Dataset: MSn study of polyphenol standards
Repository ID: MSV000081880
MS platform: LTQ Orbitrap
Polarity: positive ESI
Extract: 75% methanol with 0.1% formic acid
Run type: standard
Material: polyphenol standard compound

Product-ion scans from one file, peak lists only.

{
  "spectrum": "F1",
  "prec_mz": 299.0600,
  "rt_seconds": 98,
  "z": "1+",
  "mz": [105.0336,151.0021,166.9978,169.0130,178.9977,197.0082,199.8915,225.0547,229.0495,241.0498,253.0498,254.0524,256.0370,269.0446,270.0539,271.0605,272.0690,281.0448,282.0475,284.0329,285.0408],
  "RelativeIntensity": [3,4,6,3,6,17,2,12,4,14,45,3,4,27,3,30,7,100,11,6,3]
}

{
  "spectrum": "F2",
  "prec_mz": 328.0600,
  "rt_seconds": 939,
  "mz": [268.0733,281.0448,282.0525,296.0683,299.0552,300.0632,301.0664,310.0475,313.0348,314.0788],
  "RelativeIntensity": [4,9,5,16,54,100,15,12,10,35]
}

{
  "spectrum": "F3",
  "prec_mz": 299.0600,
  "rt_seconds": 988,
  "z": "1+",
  "mz": [73.9435,80.0032,80.0416,83.9643,122.0169,132.9979,139.9540,169.0132,170.8558,190.9469,194.9324,197.0081,210.0672,224.8742,225.0549,229.0494,242.3039,244.7341,250.8172,253.0499,269.0443,271.0602,272.0693,281.0448,282.0525,283.8892,284.0324,285.0400],
  "RelativeIntensity": [5,4,4,4,4,5,6,11,4,5,5,29,8,4,7,10,5,5,5,40,20,64,9,100,5,6,24,18]
}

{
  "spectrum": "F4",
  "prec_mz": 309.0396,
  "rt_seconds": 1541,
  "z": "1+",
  "mz": [78.0483,82.9257,99.0784,99.9019,107.9754,108.8472,111.0033,112.0586,119.9600,131.0490,133.0203,151.0027,170.9218,178.9974,179.0727,183.9629,195.7681,199.1482,228.9665,241.8970,248.9041,253.0495,281.0447,281.0916,282.0529,307.2405],
  "RelativeIntensity": [5,4,4,4,4,4,4,5,5,33,4,9,4,16,4,4,4,16,5,4,4,7,100,4,78,4]
}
